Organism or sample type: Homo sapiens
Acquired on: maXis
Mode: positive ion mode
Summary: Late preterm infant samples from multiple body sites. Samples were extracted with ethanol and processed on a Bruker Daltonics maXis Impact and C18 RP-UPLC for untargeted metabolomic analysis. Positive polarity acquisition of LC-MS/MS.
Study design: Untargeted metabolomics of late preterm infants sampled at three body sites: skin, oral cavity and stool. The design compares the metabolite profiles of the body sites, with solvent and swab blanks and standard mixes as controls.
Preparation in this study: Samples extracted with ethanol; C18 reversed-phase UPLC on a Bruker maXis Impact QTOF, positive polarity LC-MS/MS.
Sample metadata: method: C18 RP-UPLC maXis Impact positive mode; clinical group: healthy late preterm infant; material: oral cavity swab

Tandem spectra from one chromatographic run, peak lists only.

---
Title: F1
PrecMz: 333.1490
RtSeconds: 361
mass_to_charge: [105.0322, 149.0582, 150.0617, 197.0101, 215.0206]
h: [0.29, 1.00, 0.11, 0.03, 0.05]

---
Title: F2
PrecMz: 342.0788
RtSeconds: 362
mass_to_charge: [105.0322, 106.0354, 149.0581, 150.9827, 163.0734, 168.9929, 195.0081, 212.9821, 238.9965, 283.0231]
h: [1.00, 0.11, 0.57, 0.16, 0.18, 0.07, 0.10, 0.12, 0.16, 0.19]

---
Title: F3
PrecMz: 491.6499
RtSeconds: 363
mass_to_charge: [105.0322, 149.0581, 215.0204, 285.0611, 334.0931, 335.0954, 371.0764, 389.0865, 475.1013, 476.1050]
h: [0.39, 0.62, 0.10, 0.08, 1.00, 0.12, 0.13, 0.09, 0.28, 0.08]

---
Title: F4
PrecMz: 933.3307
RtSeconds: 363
mass_to_charge: [469.0417, 619.2176, 620.2205, 621.2184, 637.2291, 638.2306]
h: [0.08, 1.00, 0.36, 0.11, 0.10, 0.04]

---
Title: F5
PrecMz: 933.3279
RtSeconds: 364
mass_to_charge: [469.0417, 619.2166, 620.2197, 621.2172, 637.2280, 638.2295, 669.3202]
h: [0.08, 1.00, 0.36, 0.10, 0.11, 0.03, 0.03]

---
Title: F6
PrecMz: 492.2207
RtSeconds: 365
mass_to_charge: [105.0320, 149.0578, 215.0200, 285.0609, 334.0924, 335.0958, 371.0758, 389.0848, 475.1000, 476.1024]
h: [0.42, 0.63, 0.11, 0.10, 1.00, 0.11, 0.12, 0.10, 0.28, 0.08]

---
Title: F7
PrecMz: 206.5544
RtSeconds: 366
mass_to_charge: [77.0362, 95.0468, 105.0327, 105.0673, 106.0372, 160.9898, 168.9900, 178.9986, 197.0103, 198.0132]
h: [0.14, 0.19, 1.00, 0.05, 0.08, 0.17, 0.08, 0.41, 0.75, 0.08]

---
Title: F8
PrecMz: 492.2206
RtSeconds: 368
mass_to_charge: [105.0320, 149.0576, 215.0195, 285.0616, 334.0923, 335.0956, 371.0750, 389.0849, 475.0998, 476.1032]
h: [0.42, 0.67, 0.10, 0.10, 1.00, 0.11, 0.11, 0.09, 0.24, 0.07]

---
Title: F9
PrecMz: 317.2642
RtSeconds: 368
mass_to_charge: [105.0320, 106.0354, 149.0578, 150.0611]
h: [0.38, 0.03, 1.00, 0.10]

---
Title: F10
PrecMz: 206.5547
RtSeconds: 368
mass_to_charge: [77.0371, 78.0420, 95.0481, 105.0328, 106.0372, 117.0001, 150.9844, 160.9891, 178.9994, 197.0093]
h: [0.12, 0.06, 0.18, 1.00, 0.13, 0.05, 0.06, 0.11, 0.31, 0.66]

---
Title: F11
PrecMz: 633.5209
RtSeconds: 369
mass_to_charge: [141.1250, 149.0575, 150.0611, 245.2235, 263.2333, 279.2273, 281.2442, 299.2542, 334.0935, 337.0995]
h: [0.06, 1.00, 0.11, 0.10, 0.15, 0.14, 0.28, 0.23, 0.07, 0.25]

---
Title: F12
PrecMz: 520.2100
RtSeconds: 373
mass_to_charge: [105.0324, 124.9975, 149.0578, 150.0610, 184.0710, 185.0734, 193.0837, 337.1222]
h: [0.13, 0.03, 1.00, 0.13, 0.79, 0.05, 0.07, 0.05]

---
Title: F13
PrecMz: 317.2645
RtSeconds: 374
mass_to_charge: [81.0686, 95.0839, 105.0318, 106.0354, 107.0839, 109.0993, 133.0985, 149.0576, 150.0610]
h: [0.05, 0.07, 0.40, 0.04, 0.03, 0.06, 0.03, 1.00, 0.11]

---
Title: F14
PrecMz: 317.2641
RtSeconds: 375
mass_to_charge: [81.0685, 95.0839, 105.0318, 106.0360, 109.0989, 149.0576, 150.0610]
h: [0.04, 0.05, 0.38, 0.03, 0.04, 1.00, 0.11]

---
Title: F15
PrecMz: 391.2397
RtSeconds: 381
mass_to_charge: [105.0324, 149.0561, 163.0732, 233.0689, 245.0633, 247.0808, 329.1953, 347.2099, 389.2209, 391.2409]
h: [0.07, 0.13, 0.15, 0.04, 0.04, 0.05, 0.07, 0.05, 0.04, 1.00]

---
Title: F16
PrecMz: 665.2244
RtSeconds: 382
mass_to_charge: [337.1002, 338.1033, 351.1151, 352.1183, 371.2044]
h: [0.69, 0.13, 1.00, 0.22, 0.04]

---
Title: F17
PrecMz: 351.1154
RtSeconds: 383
mass_to_charge: [91.0530, 95.0465, 105.0306, 107.0823, 109.1003, 151.1102, 161.1309, 165.1264, 277.2131, 351.1153]
h: [0.07, 0.06, 0.06, 0.09, 0.07, 0.13, 0.05, 0.06, 0.06, 1.00]

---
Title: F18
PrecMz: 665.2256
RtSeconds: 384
mass_to_charge: [337.0995, 338.1027, 351.1156, 352.1185, 353.1214, 371.2045]
h: [0.69, 0.14, 1.00, 0.20, 0.03, 0.03]

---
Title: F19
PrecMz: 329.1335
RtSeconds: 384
mass_to_charge: [91.0530, 105.0319, 119.0475, 149.0575, 150.0596, 163.0732, 164.0775]
h: [0.03, 0.29, 0.33, 1.00, 0.05, 0.52, 0.05]

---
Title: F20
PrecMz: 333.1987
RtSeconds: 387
mass_to_charge: [105.0314, 149.0575, 150.0606, 215.0210, 331.1819, 333.1971]
h: [0.27, 1.00, 0.16, 0.04, 0.07, 0.03]

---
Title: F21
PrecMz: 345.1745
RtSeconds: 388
mass_to_charge: [105.0318, 106.0363, 109.1000, 163.0725, 164.0740, 215.0447, 233.0509, 289.1133, 290.1153, 345.1756]
h: [0.93, 0.09, 0.05, 0.95, 0.13, 0.06, 0.13, 0.51, 0.04, 1.00]

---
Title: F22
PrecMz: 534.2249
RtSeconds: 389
mass_to_charge: [105.0318, 113.0574, 149.0574, 150.0611, 193.0833, 351.1378]
h: [0.09, 0.04, 1.00, 0.11, 0.10, 0.04]

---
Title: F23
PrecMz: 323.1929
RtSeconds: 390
mass_to_charge: [109.0029, 136.9975, 137.9993, 155.0078, 211.0692]
h: [0.12, 1.00, 0.04, 0.14, 0.03]

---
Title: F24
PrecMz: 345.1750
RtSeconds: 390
mass_to_charge: [95.0848, 105.0316, 106.0342, 121.0989, 163.0730, 164.0751, 215.0439, 233.0534, 289.1125, 345.1755]
h: [0.03, 1.00, 0.09, 0.03, 0.88, 0.10, 0.06, 0.10, 0.29, 0.64]

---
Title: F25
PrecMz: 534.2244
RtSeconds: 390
mass_to_charge: [105.0314, 113.0579, 149.0573, 150.0602, 193.0834, 531.3400]
h: [0.09, 0.03, 1.00, 0.11, 0.11, 0.03]

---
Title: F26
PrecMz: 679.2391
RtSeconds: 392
mass_to_charge: [337.1001, 338.1015, 363.2094, 365.1298, 366.1338, 677.4204]
h: [0.52, 0.08, 0.03, 1.00, 0.20, 0.04]

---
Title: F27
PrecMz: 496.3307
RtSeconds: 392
mass_to_charge: [104.1055, 105.0309, 109.0999, 151.0747, 184.0704, 185.0763, 261.1031, 313.2723, 493.3014, 496.3315]
h: [0.26, 0.08, 0.08, 0.07, 1.00, 0.06, 0.14, 0.07, 0.07, 0.17]

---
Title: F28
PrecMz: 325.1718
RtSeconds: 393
mass_to_charge: [81.0682, 98.9821, 109.0025, 109.0993, 110.9824, 136.9970, 138.9767, 155.0065, 156.9875, 323.1920]
h: [0.06, 0.52, 0.11, 0.06, 0.18, 0.55, 0.52, 0.07, 1.00, 0.08]

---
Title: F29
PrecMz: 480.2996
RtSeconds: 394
mass_to_charge: [97.0996, 109.0981, 123.1134, 135.1132, 308.2905, 339.2848, 340.2878, 341.2888, 477.2727, 477.3149]
h: [0.11, 0.09, 0.10, 0.07, 0.10, 1.00, 0.31, 0.09, 0.10, 0.08]

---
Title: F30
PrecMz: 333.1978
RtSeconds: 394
mass_to_charge: [105.0314, 149.0571, 150.0601, 197.0089, 215.0198, 333.1948]
h: [0.31, 1.00, 0.11, 0.03, 0.05, 0.04]

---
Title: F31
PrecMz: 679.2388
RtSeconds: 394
mass_to_charge: [335.2132, 337.0992, 337.2281, 338.1026, 365.1300, 366.1332]
h: [0.05, 1.00, 0.04, 0.19, 0.78, 0.19]

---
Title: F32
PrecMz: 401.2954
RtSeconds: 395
mass_to_charge: [95.0845, 105.0314, 119.0828, 135.1136, 159.1113, 163.0727, 175.1093, 365.2791, 383.2882, 399.2660]
h: [0.13, 0.56, 0.16, 0.18, 0.16, 1.00, 0.14, 0.16, 0.17, 0.26]

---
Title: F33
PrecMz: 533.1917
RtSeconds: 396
mass_to_charge: [105.0314, 163.0723, 164.0763, 215.0190, 362.1216, 363.1244, 399.1044, 503.1295, 504.1320, 521.1389]
h: [0.97, 0.75, 0.08, 0.14, 0.77, 0.10, 0.11, 1.00, 0.32, 0.11]

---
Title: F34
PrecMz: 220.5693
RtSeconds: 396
mass_to_charge: [95.0478, 105.0319, 150.9809, 151.9853, 160.9878, 168.9913, 178.9982, 197.0087, 198.0108, 215.0195]
h: [0.09, 0.83, 0.18, 0.05, 0.15, 0.08, 0.45, 0.56, 0.05, 1.00]

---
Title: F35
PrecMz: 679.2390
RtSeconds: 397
mass_to_charge: [335.1853, 335.2121, 337.0991, 338.1022, 353.1936, 365.1295, 366.1326]
h: [0.03, 0.04, 1.00, 0.19, 0.03, 0.63, 0.15]

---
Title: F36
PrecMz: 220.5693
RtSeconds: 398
mass_to_charge: [77.0370, 95.0475, 105.0321, 116.9997, 150.9805, 160.9879, 178.9987, 197.0089, 215.0192, 216.0224]
h: [0.11, 0.21, 0.93, 0.12, 0.25, 0.20, 0.44, 0.72, 1.00, 0.14]

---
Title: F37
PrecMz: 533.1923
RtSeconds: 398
mass_to_charge: [105.0313, 163.0729, 215.0189, 362.1217, 363.1255, 399.1046, 503.1296, 504.1317, 521.1378, 531.3459]
h: [0.99, 0.87, 0.15, 0.73, 0.11, 0.12, 1.00, 0.34, 0.11, 0.14]

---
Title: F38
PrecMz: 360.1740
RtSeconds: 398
mass_to_charge: [105.0311, 106.0347, 163.0723, 164.0753, 178.9987, 197.0093, 215.0192]
h: [0.98, 0.06, 1.00, 0.11, 0.05, 0.06, 0.11]

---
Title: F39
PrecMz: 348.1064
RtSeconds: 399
mass_to_charge: [95.0481, 105.0325, 106.0363, 149.0574, 163.0727, 178.9958, 197.0085, 215.0196, 282.2767, 285.0623]
h: [0.09, 1.00, 0.11, 0.26, 0.18, 0.08, 0.32, 0.50, 0.06, 0.05]

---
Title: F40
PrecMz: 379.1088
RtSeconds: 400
mass_to_charge: [105.0317, 106.0345, 149.0562, 163.0723, 164.0765, 379.1120]
h: [0.75, 0.05, 0.03, 1.00, 0.13, 0.03]

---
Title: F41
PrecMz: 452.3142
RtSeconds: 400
mass_to_charge: [89.0583, 107.0674, 111.0424, 145.1193, 155.0676, 157.0851, 163.1301, 173.0782, 217.1033, 317.1896]
h: [0.24, 0.10, 0.16, 0.26, 1.00, 0.18, 0.36, 0.20, 0.14, 0.19]

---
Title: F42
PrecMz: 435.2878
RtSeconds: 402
mass_to_charge: [89.0584, 111.0415, 145.1187, 155.0680, 156.0700, 157.0838, 163.1294, 173.0792, 217.1049, 317.1895]
h: [0.22, 0.18, 0.10, 1.00, 0.08, 0.17, 0.17, 0.10, 0.12, 0.07]

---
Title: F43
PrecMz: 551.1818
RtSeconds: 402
mass_to_charge: [105.0316, 149.0571, 150.0607, 193.0826]
h: [0.11, 1.00, 0.11, 0.08]

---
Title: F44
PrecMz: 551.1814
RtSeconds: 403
mass_to_charge: [105.0316, 149.0573, 150.0609, 193.0823]
h: [0.11, 1.00, 0.11, 0.07]

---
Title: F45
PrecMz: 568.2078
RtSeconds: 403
mass_to_charge: [105.0311, 149.0572, 150.0608, 193.0825, 227.1710, 340.2545]
h: [0.09, 1.00, 0.09, 0.11, 0.05, 0.03]

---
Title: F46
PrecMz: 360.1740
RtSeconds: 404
mass_to_charge: [105.0312, 106.0347, 163.0724, 164.0759, 178.9989, 197.0084, 215.0192]
h: [0.93, 0.07, 1.00, 0.10, 0.04, 0.06, 0.10]

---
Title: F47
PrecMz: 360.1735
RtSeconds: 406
mass_to_charge: [105.0313, 106.0347, 163.0724, 164.0754, 197.0089, 215.0185]
h: [0.95, 0.07, 1.00, 0.10, 0.05, 0.10]

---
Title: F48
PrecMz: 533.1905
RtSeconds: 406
mass_to_charge: [105.0313, 163.0725, 215.0185, 301.1043, 362.1209, 381.0939, 399.1035, 503.1281, 504.1317, 521.1376]
h: [0.92, 1.00, 0.13, 0.27, 0.72, 0.13, 0.48, 0.75, 0.24, 0.27]

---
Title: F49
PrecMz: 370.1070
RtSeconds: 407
mass_to_charge: [95.0478, 105.0312, 106.0345, 163.0719, 164.0751, 253.0114, 317.0035]
h: [0.04, 1.00, 0.06, 0.41, 0.04, 0.08, 0.03]

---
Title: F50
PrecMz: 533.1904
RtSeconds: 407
mass_to_charge: [105.0312, 149.0569, 163.0722, 215.0185, 301.1042, 362.1211, 399.1034, 503.1278, 504.1310, 521.1375]
h: [0.91, 0.14, 1.00, 0.15, 0.25, 0.62, 0.49, 0.75, 0.23, 0.22]

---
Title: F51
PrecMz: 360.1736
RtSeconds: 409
mass_to_charge: [105.0312, 106.0344, 163.0723, 164.0757, 178.9981, 197.0083, 215.0186]
h: [0.91, 0.07, 1.00, 0.10, 0.03, 0.06, 0.09]

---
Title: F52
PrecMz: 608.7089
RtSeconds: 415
mass_to_charge: [89.0587, 121.0635, 133.0849, 144.0759, 177.1106, 247.2045, 407.2008, 451.2256, 605.4178, 606.4203]
h: [0.19, 0.14, 0.32, 0.10, 0.14, 0.17, 0.09, 0.09, 1.00, 0.64]

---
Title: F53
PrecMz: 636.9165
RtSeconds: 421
mass_to_charge: [89.0614, 121.0668, 133.0885, 147.0841, 165.0948, 177.1165, 247.2110, 291.2386, 633.4300, 634.4332]
h: [0.65, 0.44, 1.00, 0.27, 0.26, 0.47, 0.69, 0.50, 0.57, 0.34]

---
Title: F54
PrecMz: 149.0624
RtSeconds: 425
mass_to_charge: [77.0400, 95.0508, 105.0358, 106.0403, 149.0625]
h: [0.16, 0.28, 1.00, 0.06, 0.13]

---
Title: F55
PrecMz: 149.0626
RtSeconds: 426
mass_to_charge: [77.0407, 95.0492, 105.0368, 106.0372, 149.0628]
h: [0.35, 0.46, 1.00, 0.07, 0.18]

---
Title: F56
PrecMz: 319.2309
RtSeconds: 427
mass_to_charge: [85.1008, 106.0400, 149.0616, 150.0663, 151.0699, 163.0292, 221.0803, 251.0869, 317.2045, 319.2319]
h: [0.07, 0.09, 0.08, 0.14, 0.07, 0.09, 0.06, 0.11, 0.11, 1.00]

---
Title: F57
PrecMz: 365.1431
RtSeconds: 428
mass_to_charge: [85.1023, 89.0628, 131.0883, 133.0864, 241.2207, 251.0877, 277.1017, 362.2380, 362.7441, 365.1444]
h: [0.10, 0.16, 0.06, 0.18, 0.14, 0.08, 0.10, 0.08, 0.15, 1.00]

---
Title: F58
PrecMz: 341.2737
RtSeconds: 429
mass_to_charge: [105.0355, 106.0398, 163.0792, 164.0829, 233.0716, 339.2313, 341.2735]
h: [0.86, 0.03, 0.80, 0.07, 0.03, 0.06, 1.00]

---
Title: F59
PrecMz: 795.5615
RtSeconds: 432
mass_to_charge: [89.0611, 133.0892, 177.1171, 793.5472, 795.5618]
h: [0.01, 0.01, 0.01, 0.04, 1.00]

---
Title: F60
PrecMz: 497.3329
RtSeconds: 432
mass_to_charge: [85.1024, 89.0620, 133.0884, 177.1165, 241.2222, 251.0867, 494.3227, 494.8232, 495.3248, 497.3306]
h: [0.03, 0.12, 0.15, 0.06, 0.11, 0.03, 0.33, 0.24, 0.10, 1.00]

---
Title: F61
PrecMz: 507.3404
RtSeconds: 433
mass_to_charge: [71.0865, 85.1041, 89.0617, 133.0891, 177.1158, 283.1811, 289.1670, 333.1953, 362.2435, 507.3402]
h: [0.02, 0.02, 0.11, 0.13, 0.06, 0.01, 0.02, 0.02, 0.03, 1.00]

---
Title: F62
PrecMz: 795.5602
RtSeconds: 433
mass_to_charge: [133.0891, 792.6082, 793.5433, 795.5605]
h: [0.01, 0.01, 0.02, 1.00]

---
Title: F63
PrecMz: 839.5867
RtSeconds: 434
mass_to_charge: [89.0615, 133.0888, 177.1157, 835.6378, 836.6395, 837.5679, 839.5881]
h: [0.01, 0.01, 0.01, 0.01, 0.01, 0.01, 1.00]

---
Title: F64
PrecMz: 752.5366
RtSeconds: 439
mass_to_charge: [751.5330, 752.5368]
h: [1.00, 0.39]

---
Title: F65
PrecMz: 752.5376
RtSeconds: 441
mass_to_charge: [751.5333, 752.5368]
h: [1.00, 0.40]

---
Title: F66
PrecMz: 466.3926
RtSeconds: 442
mass_to_charge: [71.0870, 85.1032, 89.0616, 133.0889, 134.0918, 177.1161, 195.1277, 283.1807, 289.1691, 333.1962]
h: [0.13, 0.26, 1.00, 0.98, 0.07, 0.32, 0.07, 0.18, 0.06, 0.07]

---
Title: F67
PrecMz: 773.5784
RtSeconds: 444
mass_to_charge: [85.1031, 89.0614, 117.0935, 133.0885, 134.0914, 177.1163, 183.2151, 221.1437, 227.2423, 315.2970]
h: [0.09, 0.52, 0.09, 1.00, 0.08, 0.51, 0.14, 0.10, 0.08, 0.08]

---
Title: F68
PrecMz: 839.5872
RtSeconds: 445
mass_to_charge: [89.0617, 133.0889, 177.1157, 836.6382, 839.5874]
h: [0.01, 0.01, 0.01, 0.01, 1.00]

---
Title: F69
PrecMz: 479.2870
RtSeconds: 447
mass_to_charge: [89.0615, 133.0885, 137.0025, 177.1156, 191.0141, 200.9990, 219.0103, 237.0217, 283.1807, 293.0842]
h: [0.18, 0.20, 0.47, 0.10, 0.19, 0.10, 1.00, 0.09, 0.10, 0.09]

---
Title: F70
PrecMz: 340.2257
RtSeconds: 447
mass_to_charge: [105.0355, 161.0690, 163.0325, 163.0787, 207.0592, 233.0756, 251.0845, 277.1023, 318.2133, 340.2274]
h: [0.28, 0.10, 0.10, 0.28, 0.19, 0.15, 0.29, 0.22, 0.17, 1.00]

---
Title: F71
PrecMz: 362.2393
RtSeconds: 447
mass_to_charge: [161.0697, 163.0321, 207.0582, 233.0742, 251.0849, 271.1375, 277.1013, 321.1283, 340.2265, 362.2408]
h: [0.07, 0.06, 0.16, 0.14, 0.21, 0.06, 0.16, 0.09, 0.13, 1.00]

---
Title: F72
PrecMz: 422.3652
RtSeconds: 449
mass_to_charge: [134.9871, 152.9982, 162.9828, 180.9938, 181.9973, 199.0048, 237.0576]
h: [0.10, 0.43, 0.33, 1.00, 0.04, 0.16, 0.05]

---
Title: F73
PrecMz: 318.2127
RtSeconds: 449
mass_to_charge: [149.0628, 150.0667, 161.0680, 163.0310, 207.0585, 233.0745, 251.0863, 277.1023, 296.2010, 318.2148]
h: [0.23, 0.28, 0.24, 0.21, 0.33, 0.28, 0.50, 0.34, 0.18, 1.00]

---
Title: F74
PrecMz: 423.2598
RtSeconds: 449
mass_to_charge: [134.9871, 152.9982, 162.9828, 180.9938, 181.9974, 199.0046, 237.0578]
h: [0.12, 0.45, 0.34, 1.00, 0.05, 0.15, 0.05]

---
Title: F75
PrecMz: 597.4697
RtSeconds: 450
mass_to_charge: [71.0871, 85.1031, 89.0616, 113.1350, 133.0889, 134.0920, 177.1159, 183.2153, 384.2541, 384.7560]
h: [0.07, 0.15, 0.67, 0.06, 1.00, 0.06, 0.39, 0.12, 0.22, 0.10]

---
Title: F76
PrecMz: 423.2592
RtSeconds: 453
mass_to_charge: [89.0613, 133.0888, 134.9867, 152.9980, 162.9825, 180.9935, 181.9968, 199.0043, 237.0576]
h: [0.06, 0.04, 0.11, 0.48, 0.35, 1.00, 0.04, 0.16, 0.04]

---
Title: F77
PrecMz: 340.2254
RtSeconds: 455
mass_to_charge: [105.0348, 163.0301, 163.0786, 207.0591, 233.0737, 249.1239, 251.0841, 277.1026, 318.2111, 340.2262]
h: [0.31, 0.09, 0.25, 0.25, 0.15, 0.11, 0.32, 0.26, 0.14, 1.00]

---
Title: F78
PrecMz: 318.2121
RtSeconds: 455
mass_to_charge: [149.0624, 150.0660, 161.0677, 163.0320, 205.0950, 207.0583, 233.0742, 251.0848, 277.1005, 318.2123]
h: [0.20, 0.22, 0.14, 0.15, 0.13, 0.30, 0.25, 0.32, 0.32, 1.00]

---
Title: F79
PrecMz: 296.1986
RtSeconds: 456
mass_to_charge: [161.0683, 163.0311, 181.0423, 183.0822, 205.0956, 207.0585, 233.0748, 251.0849, 277.1011, 296.1990]
h: [0.40, 0.30, 0.24, 0.28, 0.29, 0.49, 0.31, 0.55, 0.34, 1.00]

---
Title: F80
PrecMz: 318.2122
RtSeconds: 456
mass_to_charge: [105.0356, 149.0621, 150.0660, 161.0683, 183.0814, 207.0575, 233.0726, 251.0849, 277.1028, 318.2124]
h: [0.22, 0.34, 0.29, 0.21, 0.18, 0.37, 0.24, 0.51, 0.30, 1.00]

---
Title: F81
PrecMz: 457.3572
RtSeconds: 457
mass_to_charge: [189.1675, 207.1786, 215.1466, 229.1634, 233.1581, 247.1750, 399.3194, 437.3490, 455.3597, 457.3575]
h: [0.06, 0.15, 0.03, 0.10, 0.07, 0.05, 0.03, 0.08, 0.08, 1.00]

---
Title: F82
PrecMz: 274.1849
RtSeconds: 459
mass_to_charge: [139.0546, 145.0204, 161.0679, 163.0310, 181.0411, 183.0825, 207.0579, 233.0740, 251.0856, 274.1841]
h: [0.30, 0.28, 0.66, 0.55, 0.41, 0.50, 0.93, 0.56, 1.00, 0.96]

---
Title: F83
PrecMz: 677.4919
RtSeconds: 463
mass_to_charge: [337.1102, 338.1127, 355.2881, 365.1414, 366.1474, 675.4607, 677.4915]
h: [0.06, 0.01, 0.01, 0.13, 0.02, 0.01, 1.00]

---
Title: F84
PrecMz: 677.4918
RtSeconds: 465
mass_to_charge: [89.0612, 133.0874, 184.0757, 337.1117, 338.1136, 365.1423, 366.1450, 675.4718, 677.4922]
h: [0.01, 0.01, 0.01, 0.10, 0.01, 0.19, 0.03, 0.01, 1.00]

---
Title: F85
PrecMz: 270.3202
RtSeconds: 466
mass_to_charge: [71.0882, 85.1031, 107.0889, 121.1020, 181.0363, 270.3206]
h: [0.05, 0.14, 0.05, 0.04, 0.05, 1.00]

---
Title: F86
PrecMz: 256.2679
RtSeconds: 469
mass_to_charge: [88.0775, 102.0933, 116.1099, 130.1246, 144.1411, 145.1031, 158.1563, 172.1738, 186.1886, 256.2685]
h: [0.12, 0.10, 0.07, 0.03, 0.04, 0.02, 0.04, 0.03, 0.03, 1.00]

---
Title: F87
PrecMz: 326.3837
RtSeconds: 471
mass_to_charge: [184.2089, 186.2247, 187.2287, 326.3838]
h: [0.02, 0.21, 0.03, 1.00]

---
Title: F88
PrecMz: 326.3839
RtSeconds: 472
mass_to_charge: [184.2086, 186.2249, 187.2276, 326.3838]
h: [0.02, 0.22, 0.03, 1.00]

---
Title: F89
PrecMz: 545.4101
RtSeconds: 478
mass_to_charge: [121.1028, 133.0880, 233.0829, 333.2819, 337.1095, 389.2567, 447.3023, 505.3406, 543.3966, 545.4108]
h: [0.01, 0.01, 0.01, 0.01, 0.04, 0.01, 0.01, 0.01, 0.01, 1.00]

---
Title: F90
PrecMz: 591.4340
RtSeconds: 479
mass_to_charge: [411.3683, 412.3720, 413.3746, 429.3794, 589.4372]
h: [1.00, 0.32, 0.05, 0.04, 0.35]

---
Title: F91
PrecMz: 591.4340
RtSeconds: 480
mass_to_charge: [411.3685, 412.3718, 413.3759, 429.3787, 589.4361]
h: [1.00, 0.32, 0.05, 0.04, 0.11]

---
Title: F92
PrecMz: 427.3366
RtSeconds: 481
mass_to_charge: [133.1033, 135.1199, 273.2274, 340.2805, 381.3216, 382.3241, 393.3557, 411.3705, 425.3448, 427.3412]
h: [0.03, 0.04, 0.05, 0.04, 0.27, 0.09, 0.03, 0.05, 0.03, 1.00]

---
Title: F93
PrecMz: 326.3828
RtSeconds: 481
mass_to_charge: [158.9992, 177.0091, 186.2254, 187.2284, 277.1036, 326.3838]
h: [0.01, 0.02, 0.18, 0.02, 0.01, 1.00]

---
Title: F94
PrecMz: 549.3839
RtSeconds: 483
mass_to_charge: [200.1048, 201.1142, 233.0796, 337.1100, 338.1093, 381.1999, 546.4120, 547.3707, 547.4166, 549.3835]
h: [0.01, 0.01, 0.01, 0.05, 0.01, 0.01, 0.16, 0.03, 0.06, 1.00]

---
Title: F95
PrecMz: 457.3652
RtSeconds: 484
mass_to_charge: [175.1500, 193.1606, 215.1458, 421.3527, 422.3561, 437.3478, 438.3510, 439.3609, 440.3672, 455.3582]
h: [0.05, 0.04, 0.04, 0.35, 0.11, 0.14, 0.05, 0.12, 0.03, 1.00]

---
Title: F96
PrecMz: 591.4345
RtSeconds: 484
mass_to_charge: [411.3679, 412.3712, 589.4370, 591.4420]
h: [0.27, 0.08, 1.00, 0.06]

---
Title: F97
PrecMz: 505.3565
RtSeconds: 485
mass_to_charge: [337.1654, 377.1948, 502.3855, 503.3386, 503.3909, 505.3568]
h: [0.02, 0.02, 0.44, 0.03, 0.14, 1.00]

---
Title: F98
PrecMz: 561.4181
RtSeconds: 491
mass_to_charge: [87.0438, 99.0833, 108.0890, 115.0763, 117.0931, 175.1358, 400.3870, 558.3578, 559.3785, 559.4194]
h: [0.14, 0.08, 0.07, 0.06, 0.21, 0.17, 0.06, 0.08, 0.89, 1.00]

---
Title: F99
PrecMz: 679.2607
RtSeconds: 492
mass_to_charge: [337.1087, 338.1118, 365.1411, 366.1442, 677.4857]
h: [0.45, 0.10, 1.00, 0.19, 0.06]

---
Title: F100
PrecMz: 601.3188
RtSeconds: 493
mass_to_charge: [179.0705, 259.0372, 315.1014, 316.1042, 471.1825, 499.2496, 501.2640, 527.2452, 545.2554, 601.3189]
h: [0.12, 0.14, 0.37, 0.05, 0.10, 0.09, 0.04, 0.13, 0.15, 1.00]
